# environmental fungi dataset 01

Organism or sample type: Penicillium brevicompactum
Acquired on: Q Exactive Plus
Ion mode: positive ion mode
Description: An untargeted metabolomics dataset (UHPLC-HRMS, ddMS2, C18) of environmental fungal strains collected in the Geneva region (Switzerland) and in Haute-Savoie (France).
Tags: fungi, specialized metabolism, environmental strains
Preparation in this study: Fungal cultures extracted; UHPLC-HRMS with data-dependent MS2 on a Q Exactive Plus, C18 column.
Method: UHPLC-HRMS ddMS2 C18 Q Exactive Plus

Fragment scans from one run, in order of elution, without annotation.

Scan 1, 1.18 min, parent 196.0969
* 196.0970=100
* 179.0704=90
* 151.0755=25
* 85.0291=16
* 154.0863=12
* 70.0659=9
* 138.0549=9
* 123.0807=8
* 95.0498=6
* 130.9819=6
* 139.0389=5
* 178.0863=5
* 171.0130=3
* 167.0699=2

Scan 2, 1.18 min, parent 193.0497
* 165.0548=100
* 193.0497=31
* 119.0494=14
* 137.0599=8
* 91.0548=6
* 147.0441=6
* 70.0660=5
* 150.0312=3
* 68.9978=3
* 86.0970=3
* 116.0708=3
* 123.0443=2

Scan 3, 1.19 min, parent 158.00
* 125.0028=100
* 97.0082=46
* 106.9924=28
* 78.9977=15
* 139.0182=6
* 158.0027=3

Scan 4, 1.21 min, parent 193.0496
* 165.0548=100
* 193.0497=29
* 119.0495=13
* 137.0598=8
* 147.0442=6
* 91.0549=5
* 68.9979=3
* 150.0314=3

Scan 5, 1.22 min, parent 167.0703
* 125.0600=100
* 167.0704=94
* 121.0652=19
* 149.0598=18
* 107.0496=7
* 97.0653=4
* 79.0549=3
* 84.9606=3
* 149.0232=3
* 121.0838=3
* 110.0365=3
* 68.9980=3
* 57.0344=3
* 93.0704=2

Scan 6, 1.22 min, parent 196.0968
* 196.0970=100
* 179.0704=92
* 151.0756=26
* 85.0291=17
* 154.0864=14
* 70.0659=11
* 123.0807=8
* 138.0551=8
* 130.9819=8
* 95.0497=6
* 139.0391=6
* 120.0811=5
* 178.0863=5
* 171.0132=4

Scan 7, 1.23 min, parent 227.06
* 209.0446=100
* 181.0496=43
* 163.0390=36
* 135.0442=18
* 191.0340=13
* 165.0549=11
* 167.0340=9
* 68.9979=7
* 95.0497=3
* 107.0496=3
* 121.0286=3

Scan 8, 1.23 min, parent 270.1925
* 270.1926=100
* 211.1442=38
* 98.0606=18
* 183.1493=15
* 253.1659=9
* 86.0972=6
* 166.1230=5
* 70.0660=5
* 138.1278=5
* 141.1025=3
* 71.0500=2
* 113.1077=2
* 85.0402=2
* 60.0563=2

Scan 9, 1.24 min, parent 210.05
* 210.0480=100
* 164.0424=24
* 192.0374=24
* 166.0581=17
* 182.0531=15
* 136.0476=12
* 68.9979=9
* 168.0373=6
* 70.0012=4
* 135.0443=3
* 122.0321=3
* 96.0529=3
* 163.0393=3
* 108.0530=3

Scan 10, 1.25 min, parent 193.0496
* 165.0548=100
* 193.0499=28
* 119.0495=14
* 137.0599=7
* 147.0442=6
* 91.0549=5
* 68.9980=3
* 150.0312=3
* 123.0444=2

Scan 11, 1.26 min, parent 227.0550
* 209.0446=100
* 181.0496=44
* 163.0391=32
* 191.0339=17
* 135.0442=16
* 165.0549=11
* 167.0341=8
* 68.9979=6
* 95.0498=3
* 107.0496=2
* 123.0440=2

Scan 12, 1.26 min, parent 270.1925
* 270.1927=100
* 211.1442=36
* 98.0606=16
* 183.1493=15
* 253.1659=9
* 86.0971=5
* 166.1227=4
* 138.1280=4
* 70.0659=4
* 141.1024=3
* 113.1081=2
* 85.0402=2
* 71.0499=2
* 60.0565=2

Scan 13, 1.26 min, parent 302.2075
* 86.0971=100
* 185.1650=73
* 213.1600=60
* 72.0816=51
* 189.1236=12
* 69.0706=7
* 152.0567=7
* 302.2076=6
* 112.0510=6
* 203.1389=4
* 97.0289=4
* 55.0550=3

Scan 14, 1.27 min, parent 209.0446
* 209.0446=100
* 191.0340=29
* 163.0390=27
* 181.0497=19
* 165.0548=19
* 135.0442=16
* 68.9979=13
* 167.0341=7
* 95.0497=5
* 121.0287=4
* 107.0496=3
* 123.0442=3
* 79.0549=3
* 137.0600=2

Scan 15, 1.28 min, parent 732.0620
* 506.0149=100
* 469.9937=36
* 298.9852=29
* 280.9746=23
* 400.9959=18
* 419.0064=17
* 237.9565=5
* 488.0041=5
* 255.9670=4
* 426.9725=4
* 444.0150=3
* 399.9883=2
* 252.9801=2
* 414.0028=2

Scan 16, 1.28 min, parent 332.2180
* 86.0971=100
* 213.1600=33
* 185.1651=30
* 72.0816=26
* 227.1757=25
* 199.1807=24
* 314.2074=7
* 219.1340=6
* 69.0707=6
* 332.2185=6
* 201.1241=3
* 55.0552=2

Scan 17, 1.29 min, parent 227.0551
* 209.0447=100
* 181.0497=46
* 163.0391=30
* 191.0341=15
* 135.0443=15
* 165.0548=11
* 167.0340=8
* 68.9979=5
* 95.0499=3
* 107.0494=3
* 121.0289=2

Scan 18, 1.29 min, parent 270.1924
* 270.1927=100
* 211.1443=36
* 98.0607=16
* 183.1495=14
* 253.1659=8
* 86.0972=6
* 70.0659=4
* 138.1280=4
* 166.1228=3
* 113.1076=2
* 141.1028=2
* 110.0604=2
* 60.0564=2
* 85.0403=2

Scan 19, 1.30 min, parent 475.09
* 457.0620=100
* 249.0374=92
* 439.0508=32
* 267.0351=17
* 225.0248=17
* 224.0166=13
* 415.0507=10
* 397.0385=10
* 205.0470=5
* 285.0464=3
* 355.0274=3
* 471.0749=2

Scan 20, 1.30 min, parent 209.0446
* 209.0446=100
* 191.0340=32
* 163.0390=29
* 165.0547=21
* 135.0442=20
* 181.0496=17
* 68.9979=16
* 167.0339=9
* 95.0498=8
* 107.0497=5
* 121.0286=5
* 123.0443=4
* 79.0550=3
* 137.0600=2

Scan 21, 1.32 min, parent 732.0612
* 506.0144=100
* 469.9929=45
* 298.9849=32
* 280.9745=20
* 400.9950=16
* 419.0054=15
* 488.0051=6
* 237.9554=6
* 426.9745=5
* 255.9659=4
* 262.9647=3
* 197.9617=3

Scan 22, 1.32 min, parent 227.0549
* 209.0446=100
* 181.0496=46
* 163.0391=31
* 135.0443=17
* 191.0339=17
* 165.0548=11
* 167.0340=8
* 68.9979=6
* 107.0496=3
* 121.0287=3
* 95.0499=3

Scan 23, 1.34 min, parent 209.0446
* 209.0446=100
* 191.0340=34
* 163.0391=28
* 165.0548=21
* 181.0495=18
* 135.0442=14
* 68.9979=13
* 167.0340=8
* 95.0498=6
* 107.0497=5
* 121.0286=4
* 123.0443=3
* 79.0550=3
* 91.0546=1

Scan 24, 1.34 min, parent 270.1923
* 270.1926=100
* 211.1442=35
* 98.0606=15
* 183.1494=15
* 86.0970=9
* 253.1660=8
* 70.0659=7
* 138.1281=4
* 166.1225=3
* 169.0763=3
* 242.1985=3
* 110.0719=3
* 113.1074=2
* 110.0602=2

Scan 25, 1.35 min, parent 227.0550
* 209.0446=100
* 181.0496=46
* 163.0390=29
* 135.0442=15
* 191.0340=14
* 165.0546=10
* 167.0340=8
* 68.9979=6
* 107.0496=3
* 95.0498=3
* 121.0288=2

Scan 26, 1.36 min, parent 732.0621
* 506.0146=100
* 469.9934=43
* 298.9851=30
* 280.9745=21
* 419.0050=18
* 400.9958=18
* 488.0029=6
* 255.9665=5
* 426.9753=5
* 237.9562=4
* 262.9653=2

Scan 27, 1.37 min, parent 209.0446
* 209.0446=100
* 191.0340=32
* 163.0390=28
* 165.0548=20
* 135.0443=19
* 181.0496=19
* 68.9979=15
* 167.0339=7
* 95.0497=6
* 107.0496=4
* 121.0288=4
* 123.0442=3
* 79.0550=3
* 137.0599=2

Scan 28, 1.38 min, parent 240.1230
* 207.1256=100
* 240.1230=41
* 179.0942=33
* 208.0968=11
* 178.0990=11
* 70.0659=7
* 163.0755=4
* 150.0674=4
* 223.0969=3
* 206.1175=3
* 191.0702=2
* 164.0701=2
* 177.0912=2

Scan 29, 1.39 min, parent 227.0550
* 209.0446=100
* 181.0496=45
* 163.0391=29
* 191.0340=16
* 135.0442=15
* 165.0548=10
* 167.0340=7
* 68.9979=6
* 107.0495=3
* 121.0289=2
* 95.0496=2

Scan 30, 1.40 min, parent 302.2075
* 86.0971=100
* 199.1806=38
* 227.1755=26
* 189.1236=13
* 185.1649=12
* 213.1600=9
* 72.0815=9
* 69.0707=7
* 302.2071=6
* 70.0659=3
